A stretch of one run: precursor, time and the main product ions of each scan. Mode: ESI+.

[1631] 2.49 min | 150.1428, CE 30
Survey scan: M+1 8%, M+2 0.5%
60.0811=83
91.0693=1000
150.1429=273

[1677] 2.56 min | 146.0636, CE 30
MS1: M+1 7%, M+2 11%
55.0184=36
55.0546=513
56.0499=41
58.9953=58
61.0109=541
65.0058=186
70.0653=38
75.0264=68
81.0335=65
82.0652=385
86.0601=58
87.0266=351
98.0601=308
101.0420=373
103.0678=41
121.9661=66
122.9695=158
128.0711=48
129.0370=69
146.0619=1000

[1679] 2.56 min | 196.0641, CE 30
81.0699=29
84.0445=40
95.0858=33
100.0758=84
114.0916=28
196.0642=1000

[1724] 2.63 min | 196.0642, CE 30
81.0700=38
84.0443=43
95.0857=42
100.0759=77
114.0916=32
196.0642=1000

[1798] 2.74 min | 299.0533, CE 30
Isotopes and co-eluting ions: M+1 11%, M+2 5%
61.0110=49
136.0621=1000
137.0648=595
235.0091=42
299.0554=783

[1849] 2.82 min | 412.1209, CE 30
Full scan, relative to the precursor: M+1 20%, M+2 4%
59.0607=1000

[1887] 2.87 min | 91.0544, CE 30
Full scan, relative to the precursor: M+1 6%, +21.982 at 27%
65.0388=164
91.0544=1000

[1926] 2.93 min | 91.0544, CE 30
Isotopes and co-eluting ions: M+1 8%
65.0388=154
91.0544=1000

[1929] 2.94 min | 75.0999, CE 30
75.0999=1000

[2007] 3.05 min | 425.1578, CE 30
263.0320=13
425.1570=1000

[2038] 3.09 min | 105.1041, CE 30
58.0654=54
59.0688=73
60.0811=691
61.0844=1000

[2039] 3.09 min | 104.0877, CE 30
58.0655=84
60.0811=1000

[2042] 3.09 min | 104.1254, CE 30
58.0655=95
60.0811=1000

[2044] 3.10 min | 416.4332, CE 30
51.9839=579
117.0550=751
119.0865=1000
120.0891=766

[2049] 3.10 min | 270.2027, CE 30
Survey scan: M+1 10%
104.1072=1000

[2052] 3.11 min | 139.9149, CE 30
66.9428=908
100.9677=902
129.8516=1000

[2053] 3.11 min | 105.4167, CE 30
58.0656=64
59.0687=80
60.0811=743
61.0844=1000

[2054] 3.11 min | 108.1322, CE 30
58.0655=17
60.0811=115
61.0874=73
108.1322=1000

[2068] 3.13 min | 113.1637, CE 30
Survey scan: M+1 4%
69.1375=257
113.1636=1000

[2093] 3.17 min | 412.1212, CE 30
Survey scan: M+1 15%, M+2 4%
59.0607=1000

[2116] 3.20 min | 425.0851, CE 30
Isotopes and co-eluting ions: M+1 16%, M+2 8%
122.0256=35
184.0739=72
308.7920=37
367.1355=79
425.0844=1000

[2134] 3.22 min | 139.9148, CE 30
117.0149=698
125.0233=1000

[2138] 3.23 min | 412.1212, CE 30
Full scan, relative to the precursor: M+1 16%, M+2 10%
59.0607=1000

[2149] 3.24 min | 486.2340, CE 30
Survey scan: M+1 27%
83.0856=105
100.1122=1000

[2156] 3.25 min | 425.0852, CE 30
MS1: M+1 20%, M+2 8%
65.0075=14
106.9377=17
184.0738=57
263.0320=59
327.0896=17
343.9426=18
425.0850=1000

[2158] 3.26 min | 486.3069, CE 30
83.0856=101
100.1122=1000

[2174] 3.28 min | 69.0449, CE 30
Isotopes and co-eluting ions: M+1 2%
69.0449=1000

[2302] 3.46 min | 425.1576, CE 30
103.0825=9
160.1771=9
184.0730=49
304.2156=10
315.3087=9
367.1362=15
425.1573=1000

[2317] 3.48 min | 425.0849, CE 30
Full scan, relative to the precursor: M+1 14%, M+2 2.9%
178.0882=48
184.0741=405
304.2060=59
367.1377=191
425.0857=1000

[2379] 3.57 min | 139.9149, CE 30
94.0654=1000
96.0721=549
112.0754=512
116.9720=740
119.8619=473
122.0513=535

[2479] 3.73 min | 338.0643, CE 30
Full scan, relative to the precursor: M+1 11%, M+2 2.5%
66.0900=60
70.9185=65
95.0857=101
103.0573=58
137.8164=57
141.0912=115
154.0618=53
159.0547=118
195.1444=59
321.3119=70
338.0644=1000

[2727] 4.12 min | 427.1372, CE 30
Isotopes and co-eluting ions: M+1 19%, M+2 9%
106.7871=57
213.5696=248
213.5946=94
250.1671=50
265.0838=1000

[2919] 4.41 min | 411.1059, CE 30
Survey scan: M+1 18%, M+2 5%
110.0600=24
184.0733=131
198.8764=19
359.0567=22
411.1071=1000

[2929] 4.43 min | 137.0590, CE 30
95.0432=464
120.0394=1000

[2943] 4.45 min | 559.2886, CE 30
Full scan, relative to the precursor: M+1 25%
139.8158=9
207.0652=16
213.8210=16
213.8465=13
559.2891=1000

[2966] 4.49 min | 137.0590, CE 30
95.0436=653
120.0398=1000

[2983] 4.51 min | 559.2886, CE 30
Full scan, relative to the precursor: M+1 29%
139.8161=9
160.0757=6
191.0335=7
207.0651=25
415.0249=5
501.2710=5
559.2892=1000

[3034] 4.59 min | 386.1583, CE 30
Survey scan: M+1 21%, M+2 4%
224.1644=7
386.1580=1000

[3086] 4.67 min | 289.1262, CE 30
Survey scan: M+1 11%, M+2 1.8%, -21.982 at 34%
127.0393=17
289.1261=1000

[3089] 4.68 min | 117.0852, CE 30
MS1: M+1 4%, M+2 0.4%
75.0632=13
89.0902=107
107.1009=13
117.0852=1000

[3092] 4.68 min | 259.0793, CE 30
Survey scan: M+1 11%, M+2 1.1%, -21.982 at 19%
259.0792=1000

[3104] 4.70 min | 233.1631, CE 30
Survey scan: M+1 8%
117.0851=1000

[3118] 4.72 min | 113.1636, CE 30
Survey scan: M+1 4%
70.0655=856
95.0602=677
96.0444=1000

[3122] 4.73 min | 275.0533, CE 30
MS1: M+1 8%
70.0653=129
155.0823=74
220.2146=96
275.0536=1000

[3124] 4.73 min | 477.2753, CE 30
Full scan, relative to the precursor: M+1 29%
117.0851=1000
199.1444=69

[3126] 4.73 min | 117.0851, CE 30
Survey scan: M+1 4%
53.0128=5
75.0632=11
89.0902=91
107.1009=8
117.0852=1000

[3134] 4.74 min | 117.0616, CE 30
75.0635=72
89.0903=1000
107.1010=69

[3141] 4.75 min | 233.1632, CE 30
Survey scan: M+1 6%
117.0852=1000

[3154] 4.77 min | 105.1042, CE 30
58.0655=65
59.0688=81
60.0811=718
61.0844=1000

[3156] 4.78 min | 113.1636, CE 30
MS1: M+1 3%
66.1156=12
69.1375=255
113.1636=1000

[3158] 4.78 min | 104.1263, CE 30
58.0655=90
60.0811=1000

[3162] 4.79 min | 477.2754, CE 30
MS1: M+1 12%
117.0852=1000
199.1444=67

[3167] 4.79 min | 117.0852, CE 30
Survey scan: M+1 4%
89.0902=107
107.1007=9
117.0852=1000

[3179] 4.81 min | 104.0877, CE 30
58.0655=87
60.0811=1000

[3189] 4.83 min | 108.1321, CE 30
58.0654=11
60.0811=116
61.0873=68
108.1322=1000

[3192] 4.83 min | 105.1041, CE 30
58.0655=59
59.0688=78
60.0811=777
61.0844=1000

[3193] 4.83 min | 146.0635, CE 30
55.0546=205
56.0496=21
58.9953=24
61.0110=188
65.0058=87
70.0653=22
70.8790=22
74.9128=23
81.0337=43
82.0653=186
86.0602=30
87.0264=158
98.0600=128
101.0424=178
102.0551=23
121.9653=22
122.9695=30
128.0496=91
129.0368=33
146.0607=1000

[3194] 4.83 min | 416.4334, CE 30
96.9063=275
119.0854=1000
120.0888=473
158.1822=247

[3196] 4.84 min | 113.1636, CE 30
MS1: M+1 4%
66.1155=13
69.1374=243
113.1636=1000

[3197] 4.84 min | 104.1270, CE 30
58.0655=78
60.0811=1000

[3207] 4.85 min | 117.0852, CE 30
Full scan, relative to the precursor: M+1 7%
75.0632=11
89.0901=89
107.1009=5
117.0852=1000

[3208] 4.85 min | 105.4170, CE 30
58.0655=55
59.0689=74
60.0811=757
61.0844=1000

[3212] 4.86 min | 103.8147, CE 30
58.0655=81
60.0811=1000

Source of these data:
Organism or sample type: Arabidopsis thaliana
Mass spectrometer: Thermo Q Exactive HF hybrid Orbitrap
Method: HILIC amide, positive mode
Material: plant tissue
Dataset: Arabidopsis Nit1 knockout metabolomics
Accession: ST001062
